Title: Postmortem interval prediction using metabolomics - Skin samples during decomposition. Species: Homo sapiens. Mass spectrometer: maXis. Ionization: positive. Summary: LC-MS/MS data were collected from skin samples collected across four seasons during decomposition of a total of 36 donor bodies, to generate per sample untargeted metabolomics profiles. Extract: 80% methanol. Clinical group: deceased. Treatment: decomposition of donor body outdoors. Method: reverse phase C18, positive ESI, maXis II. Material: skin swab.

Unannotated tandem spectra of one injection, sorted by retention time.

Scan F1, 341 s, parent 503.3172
# m/z	相対強度
503.318	100
501.310	16
501.215	9
500.300	8
457.154	8
435.333	9
429.100	7
425.250	6
377.277	10
375.248	11
371.256	7
344.271	8
343.169	10
338.114	9
323.156	9
319.191	7
312.150	10
304.090	7
275.116	6
266.081	9
251.205	8
237.139	8
227.114	8
225.142	6
221.118	8
212.093	7
203.099	6
191.184	7
191.146	8
183.061	6
178.978	8
177.089	10
163.077	52
149.058	18
117.088	28
98.989	7

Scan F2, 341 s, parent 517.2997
# m/z	相対強度
517.300	100
515.373	12
515.311	10
515.263	14
512.271	9
443.275	9
437.307	11
427.245	9
417.298	12
385.201	9
370.228	9
351.181	15
345.173	9
337.106	8
333.151	9
322.271	15
307.171	8
299.037	11
295.196	14
289.180	11
285.113	12
264.203	8
261.141	12
261.095	8
251.091	13
249.149	9
233.081	8
227.203	18
226.215	14
184.072	10
177.107	10
163.081	11
162.071	9
133.091	12
97.061	11
88.954	11

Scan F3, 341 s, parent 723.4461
# m/z	相対強度
723.443	100
721.301	24
720.457	39
663.428	22
653.428	23
451.251	27
419.155	20
415.255	26
411.289	24
411.236	22
409.247	28
409.157	21
408.156	25
407.207	21
407.150	27
406.138	20
393.243	22
356.173	25
346.215	30
339.139	21
337.098	31
337.025	20
313.219	22
312.293	20
262.112	27
235.084	21
227.174	30
227.131	45
210.108	19
197.021	25
173.086	19
163.112	19
156.036	19
149.023	22
133.073	19
89.064	21

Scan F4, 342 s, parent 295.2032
# m/z	相対強度
293.199	26
293.174	22
279.237	8
279.208	15
278.185	13
277.218	19
275.247	14
270.086	3
261.227	12
254.146	17
253.118	18
253.087	10
248.217	17
215.027	12
211.107	12
209.126	13
201.963	11
183.064	8
177.126	9
173.080	14
142.100	10
129.089	11
109.094	12
98.985	100
95.049	16

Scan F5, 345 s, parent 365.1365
# m/z	相対強度
363.244	10
363.216	14
363.122	13
351.249	21
345.160	16
338.902	20
329.221	13
303.162	26
274.174	17
271.055	11
248.197	7
247.172	16
222.064	20
211.110	21
210.053	18
201.053	20
195.129	12
181.081	19
174.037	28
171.140	17
169.134	21
167.063	24
163.066	29
155.140	100
127.112	45
117.095	21
115.105	24
98.985	24

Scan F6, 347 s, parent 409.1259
# m/z	相対強度
409.126	100
407.246	4
407.151	15
407.091	1
393.299	3
391.219	6
391.194	4
366.117	4
352.696	3
351.149	5
351.107	4
349.207	4
339.210	6
329.225	4
311.071	8
295.236	4
277.218	4
258.079	3
247.126	6
203.146	6
203.114	1
201.168	3
175.142	5
173.064	4
171.137	3
171.118	4
133.071	4
129.048	4
127.115	5
123.113	5
105.027	3
93.047	8

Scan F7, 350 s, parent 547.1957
# m/z	相対強度
545.337	14
514.428	5
446.270	6
431.223	6
407.432	6
390.062	8
355.233	6
344.134	6
338.117	20
338.080	13
337.104	100
337.043	9
331.155	7
307.060	7
301.115	6
277.211	6
275.187	6
262.117	9
261.105	10
255.179	7
249.082	6
245.136	7
233.070	16
229.173	6
228.133	5
227.201	14
227.126	10
226.218	8
213.055	6
207.047	5
203.100	6
171.098	6
163.076	8
133.091	8
120.035	6
89.059	7

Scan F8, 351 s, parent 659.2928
# m/z	相対強度
657.231	7
639.370	6
455.161	6
451.311	6
448.243	6
440.024	7
411.181	8
371.218	7
366.025	5
365.126	7
351.184	6
346.182	11
345.178	100
340.111	9
337.104	72
337.037	11
327.080	7
302.151	5
293.087	6
289.119	7
289.092	10
288.179	7
259.158	7
247.136	6
233.064	7
228.201	6
227.201	27
225.180	5
209.091	5
199.173	11
199.151	7
181.120	5
163.061	6
153.068	6
149.063	8
117.068	6

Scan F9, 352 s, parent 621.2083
# m/z	相対強度
621.206	6
619.350	5
618.337	3
614.314	4
551.190	3
498.328	3
496.343	3
471.251	3
454.269	4
394.264	3
381.188	3
365.146	4
355.217	3
339.105	4
338.106	28
338.068	4
337.181	3
337.100	100
329.947	4
311.938	4
309.135	3
271.228	3
251.121	3
228.201	3
227.202	8
225.163	3
221.150	7
195.119	4
191.071	4
164.948	3
159.080	4
149.059	3
147.060	4
134.091	4
109.100	4
98.977	3

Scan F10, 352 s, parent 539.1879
# m/z	相対強度
539.196	100
537.288	32
536.366	16
536.300	17
521.344	18
501.370	14
467.311	14
463.323	14
429.256	24
425.232	14
424.463	16
423.134	24
417.154	15
397.202	21
381.233	18
354.177	15
342.902	14
340.236	16
323.231	15
311.170	16
307.099	16
294.200	18
277.152	14
266.132	14
245.079	19
228.205	14
227.233	15
227.128	20
226.217	27
226.149	16
213.046	14
199.174	17
177.094	13
141.075	16
105.068	14
89.057	21

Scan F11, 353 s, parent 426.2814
# m/z	相対強度
426.279	100
411.313	5
410.295	6
409.312	4
407.279	10
395.212	6
389.419	6
381.244	6
380.282	15
373.210	5
356.283	7
355.222	5
351.112	6
337.181	6
335.181	10
332.227	8
331.211	5
331.171	7
329.211	8
315.760	2
314.143	7
309.188	4
306.218	3
305.139	4
295.107	8
251.085	9
245.050	7
239.073	4
218.270	3
163.081	9
141.119	6
137.061	13
127.114	10
111.076	8

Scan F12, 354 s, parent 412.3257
# m/z	相対強度
410.225	34
395.279	24
387.142	20
381.228	29
377.295	18
371.237	20
338.233	39
324.170	19
322.264	58
321.268	24
320.258	92
311.188	8
301.200	32
286.208	18
278.132	21
277.186	24
277.099	12
261.113	16
257.100	25
257.029	19
254.098	29
249.087	28
243.112	15
233.190	20
226.234	17
223.118	19
123.078	26
96.042	12
93.067	26
91.053	100

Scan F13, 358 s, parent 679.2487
# m/z	相対強度
367.147	2
366.138	12
365.134	51
365.062	2
339.106	2
338.107	20
338.047	2
337.102	100

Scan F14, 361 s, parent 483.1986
# m/z	相対強度
483.197	100
481.270	9
466.341	5
465.338	5
462.064	6
452.032	5
361.160	8
354.274	5
341.178	6
321.125	10
274.118	6
274.098	8
273.182	5
268.179	6
243.120	8
234.082	7
233.081	6
231.186	19
231.136	5
211.125	6
209.151	6
201.166	6
200.166	6
195.120	6
183.118	6
174.159	5
173.155	34
173.130	8
161.032	6
137.096	9
117.092	8
116.117	6
115.112	26
115.094	10
95.080	7
93.059	5

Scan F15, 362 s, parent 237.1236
# m/z	相対強度
211.013	24
167.001	27
163.071	100
163.033	14
137.128	28
117.084	15
105.068	37
105.035	80
105.016	29
101.101	32

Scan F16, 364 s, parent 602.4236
# m/z	相対強度
602.425	100
600.281	5
591.338	3
563.072	3
479.178	3
459.289	3
439.224	3
411.221	3
401.070	3
399.249	3
397.163	3
366.124	4
365.142	14
349.130	3
345.008	3
327.181	4
300.183	3
273.173	3
263.117	3
261.102	7
259.212	3
253.147	3
249.142	3
222.139	4
219.136	3
208.099	4
207.054	6
193.068	3
177.109	7
171.137	3
163.122	3
163.072	3
133.089	4
121.068	4
107.095	4
89.059	4

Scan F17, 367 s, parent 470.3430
# m/z	相対強度
470.344	100
467.346	8
455.326	5
451.319	12
451.276	9
437.333	6
435.291	8
433.329	12
433.293	5
345.235	6
343.140	8
342.206	14
334.220	8
323.179	17
315.148	10
313.213	10
300.166	12
295.161	12
285.076	6
277.107	11
263.181	12
258.188	7
257.129	9
217.189	4
217.113	17
211.139	16
207.142	8
176.961	7
176.940	8
149.103	9
127.103	14
127.061	12
97.091	13

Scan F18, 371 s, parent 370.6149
# m/z	相対強度
368.127	5
353.263	5
334.002	3
318.216	2
313.062	2
311.041	6
310.960	3
309.108	2
299.975	3
275.991	2
253.028	3
236.015	2
234.994	3
177.142	4
166.086	4
165.080	4
164.075	8
163.074	100
162.985	3
155.180	4
151.095	3
149.125	4
133.085	4
106.040	11
105.036	44
99.070	2
91.051	3

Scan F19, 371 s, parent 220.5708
# m/z	相対強度
218.066	9
216.018	9
215.033	11
215.011	15
212.984	5
209.067	11
200.057	13
197.006	8
178.985	11
167.017	2
164.086	6
164.050	13
163.966	3
163.143	13
163.075	57
163.007	10
161.996	6
136.985	7
106.029	2
105.096	4
105.033	100
104.986	11

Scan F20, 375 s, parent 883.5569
# m/z	相対強度
883.552	100
881.589	10
881.427	6
863.535	5
812.495	6
782.351	7
741.378	6
653.352	4
608.371	5
552.232	6
529.292	4
453.202	8
421.163	5
395.111	5
362.212	5
361.227	5
347.243	5
303.138	4
303.096	6
293.129	9
291.229	9
265.167	6
244.130	6
230.127	7
227.175	4
207.105	5
200.122	8
199.131	7
194.097	6
189.088	6
185.080	7
184.075	5
179.066	4
167.089	6
165.087	8
155.075	8

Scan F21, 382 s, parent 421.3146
# m/z	相対強度
419.315	3
419.270	14
419.221	3
419.145	6
415.271	5
415.204	3
403.236	3
402.190	4
387.265	3
365.139	5
331.265	7
303.108	5
273.192	4
263.102	3
239.142	3
238.869	3
228.206	13
228.179	9
227.249	2
227.196	100
227.135	4
227.095	6
226.851	2
226.229	3
219.129	3
207.070	4
199.114	4
196.958	4
196.937	5
191.108	4
183.161	5
180.987	5
177.114	4
174.982	3
133.056	5
117.992	4

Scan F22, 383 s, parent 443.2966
# m/z	相対強度
443.298	100
441.265	2
425.308	2
407.292	2
405.337	2
397.157	2
370.330	2
355.134	2
316.165	2
315.181	4
313.264	2
311.057	2
291.232	2
278.101	2
253.220	4
249.110	3
248.217	3
233.071	4
219.135	4
215.025	2
209.118	3
195.114	2
189.173	3
173.093	2
169.127	2
163.042	2
153.074	2
149.130	3
135.078	2
133.094	5
123.073	2
121.066	2
112.035	3
99.083	3
98.987	4
89.047	2

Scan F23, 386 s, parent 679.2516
# m/z	相対強度
677.398	2
676.471	2
676.417	2
407.198	1
380.150	1
379.149	2
367.142	5
366.137	16
366.053	2
365.136	100
365.011	2
357.171	1
355.103	3
340.113	1
339.103	2
338.103	10
337.106	57
323.246	1
305.251	2
279.165	1
261.209	2
253.144	2
247.206	2
232.134	1
227.140	1
221.141	3
211.133	1
178.095	1
177.094	5
165.065	2
163.074	3
163.047	2
133.088	4
131.073	2
98.988	2
89.062	3

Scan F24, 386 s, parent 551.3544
# m/z	相対強度
551.354	100
549.356	2
548.402	1
548.363	1
548.333	1
466.234	1
465.230	2
465.181	1
365.131	1
341.109	1
337.083	1
330.240	1
287.145	2
282.134	1
261.067	1
254.171	1
243.109	2
239.140	1
228.211	1
227.202	6
227.125	1
226.197	1
193.109	1
186.084	1
183.102	1
171.069	1
162.950	1
152.059	1
149.068	1
149.049	1
144.079	1
135.083	1
133.091	2
131.069	1
113.064	1
87.049	1

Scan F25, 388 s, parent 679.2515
# m/z	相対強度
677.428	7
676.381	1
618.302	1
573.325	1
451.149	1
407.175	1
397.242	1
367.142	3
366.138	23
366.063	2
365.135	100
357.152	1
353.205	1
339.099	2
338.109	6
337.102	48
331.163	1
305.215	2
253.123	1
243.099	2
221.148	1
205.136	1
189.053	1
182.078	1
177.099	3
177.080	2
165.096	1
163.073	2
161.137	1
133.089	2
105.030	1
98.986	2

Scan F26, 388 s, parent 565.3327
# m/z	相対強度
565.335	100
562.391	4
550.268	3
547.375	3
479.233	3
421.815	3
369.123	3
365.148	3
365.111	4
351.266	3
337.108	5
329.135	3
327.278	4
324.243	4
323.177	3
311.226	3
310.285	3
309.225	3
294.218	5
283.160	3
251.117	3
249.065	3
246.198	3
246.140	3
228.127	4
227.188	6
209.114	4
177.117	4
171.183	3
171.134	3
165.085	5
165.052	3
151.089	3
133.075	3
124.116	4
89.043	6

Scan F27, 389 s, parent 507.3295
# m/z	相対強度
507.326	100
505.293	2
475.109	1
469.322	1
430.330	2
421.226	2
363.175	1
362.120	1
337.109	1
299.237	1
297.215	1
277.099	1
255.176	1
244.129	2
243.110	2
239.169	1
229.977	1
229.043	1
227.201	12
226.217	1
209.094	2
207.060	2
195.067	1
187.115	2
180.086	2
177.096	3
175.111	1
173.137	1
170.154	1
170.130	1
168.135	2
165.131	1
159.114	2
133.087	2
119.086	1
99.040	1

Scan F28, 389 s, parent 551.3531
# m/z	相対強度
549.324	14
548.388	25
548.329	13
536.389	13
535.280	14
521.240	18
515.227	12
494.255	12
460.320	14
432.184	22
427.110	13
359.243	12
337.100	17
317.249	13
309.150	15
279.225	24
267.184	12
256.965	14
248.087	13
247.197	18
243.131	12
241.071	12
237.105	19
230.092	13
227.204	100
212.128	15
208.118	14
177.107	27
171.142	13
149.086	20
149.051	17
133.084	14
123.052	17
121.065	13
105.035	18
87.041	21

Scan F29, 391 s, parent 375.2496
# m/z	相対強度
375.253	100
359.324	2
357.261	4
341.296	7
337.238	7
337.092	5
264.089	7
227.196	5
226.212	8
225.207	7
193.073	5
155.066	4
150.053	4
149.059	26
143.074	6

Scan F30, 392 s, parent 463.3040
# m/z	相対強度
461.234	64
445.371	21
423.197	95
403.219	22
401.206	24
379.297	27
359.181	23
351.067	20
345.157	48
337.169	23
329.197	27
327.149	20
304.112	23
303.183	40
291.199	58
285.049	27
283.020	20
279.199	21
275.216	27
271.084	24
243.116	25
243.082	33
241.184	26
231.132	45
227.203	100
209.027	24
189.117	20
187.000	20
181.119	39
169.008	36
165.074	25
164.110	29
159.128	50
133.083	32
121.067	36
105.035	42

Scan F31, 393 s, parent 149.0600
# m/z	相対強度
149.062	100
105.033	27

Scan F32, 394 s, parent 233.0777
# m/z	相対強度
212.078	62
185.954	93
105.016	72
95.089	100

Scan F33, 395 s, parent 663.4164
# m/z	相対強度
661.880	16
661.393	16
661.347	29
645.391	15
620.424	14
491.247	25
467.803	15
463.270	14
449.286	15
447.204	15
419.068	15
401.180	17
366.135	85
365.133	100
365.062	17
337.108	23
337.083	19
323.296	14
317.071	15
283.163	14
267.122	15
257.089	16
255.152	17
255.062	17
221.110	17
212.143	33
211.127	63
171.134	55
171.094	17
164.070	24
163.076	49
155.107	23
148.066	13
131.062	14
127.153	16
118.065	16

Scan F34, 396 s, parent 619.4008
# m/z	相対強度
619.405	100
617.352	4
533.773	3
517.318	3
477.974	3
475.972	3
475.111	3
381.145	3
366.154	3
365.145	3
331.950	4
323.231	3
307.186	3
303.153	3
292.920	3
291.232	4
287.159	4
277.137	3
273.172	4
271.169	3
246.197	3
243.126	3
241.150	4
231.141	4
227.204	5
211.132	8
197.069	4
193.125	3
177.100	3
171.135	6
163.115	4
163.077	3
160.984	3
133.087	6
125.103	4
87.043	4

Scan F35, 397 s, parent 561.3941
# m/z	相対強度
561.402	83
559.390	10
559.337	30
559.296	15
559.234	16
558.364	8
543.380	10
517.376	7
504.116	9
502.405	8
487.299	7
458.383	15
421.265	7
414.360	19
381.160	7
379.173	7
365.137	7
291.226	7
283.130	7
283.031	10
261.116	11
258.158	7
241.772	7
227.205	7
222.145	7
221.093	8
218.037	7
211.118	8
201.121	7
191.117	8
164.081	28
163.077	100
128.153	9
127.148	7
121.086	9
105.039	15

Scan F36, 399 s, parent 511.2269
# m/z	相対強度
511.231	100
509.310	6
508.240	5
495.376	6
491.376	7
473.214	6
431.132	6
390.196	10
389.182	11
327.210	5
319.181	4
316.263	5
279.165	4
267.150	4
261.098	12
260.103	5
243.157	4
234.073	6
233.078	14
228.204	11
227.199	14
227.169	5
226.208	6
213.126	5
209.039	4
201.061	4
197.025	4
177.106	10
167.109	5
163.076	5
157.096	6
150.068	8
147.116	6
133.092	5
127.143	5
98.982	17

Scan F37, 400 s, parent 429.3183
# m/z	相対強度
429.317	100
427.273	1
427.111	2
424.517	2
412.276	1
411.341	2
411.240	3
409.344	2
409.224	3
408.680	2
400.123	1
400.051	2
399.093	3
391.300	3
383.245	3
371.076	2
369.223	3
367.148	2
341.193	2
328.973	1
309.204	2
308.277	2
301.080	4
253.220	1
245.027	2
244.173	2
231.198	3
228.021	2
219.108	2
216.121	2
215.002	1
213.165	2
149.059	2
136.104	3
125.084	2
109.062	3

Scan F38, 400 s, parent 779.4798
# m/z	相対強度
779.477	100
777.582	5
777.485	14
777.420	9
777.371	7
776.517	8
776.465	9
775.542	6
765.547	7
694.354	5
694.023	8
693.978	10
439.339	5
435.297	5
435.251	5
413.243	5
399.115	6
395.268	5
379.201	5
370.929	6
337.114	7
293.163	4
263.203	5
254.975	5
251.084	5
250.136	6
242.177	4
229.143	5
227.205	6
163.066	4
155.146	5
150.090	8
145.120	7
125.056	6
96.089	7
95.049	4

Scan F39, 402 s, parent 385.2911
# m/z	相対強度
385.295	100
383.343	16
361.198	5
346.226	5
345.183	12
343.195	18
343.093	13
323.247	11
323.075	8
311.198	9
303.810	3
298.138	9
298.067	11
286.064	7
282.285	13
270.144	11
265.726	6
264.106	16
251.025	9
248.034	9
239.088	8
235.134	9
227.211	8
227.111	10
217.182	10
207.130	20
186.098	13
148.063	9
98.987	12

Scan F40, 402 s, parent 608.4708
# m/z	相対強度
606.391	15
605.337	9
592.398	13
573.339	14
549.290	11
525.283	10
509.245	9
458.373	10
419.240	11
409.215	10
401.108	12
370.264	9
367.159	12
365.128	15
344.205	12
337.110	12
335.237	11
327.271	11
307.233	13
287.146	10
283.284	35
282.277	100
277.084	11
267.165	31
255.238	19
251.146	13
233.069	11
227.191	11
191.143	10
163.073	22
155.106	11
149.034	10
145.054	14
115.115	9
109.071	11
85.099	9
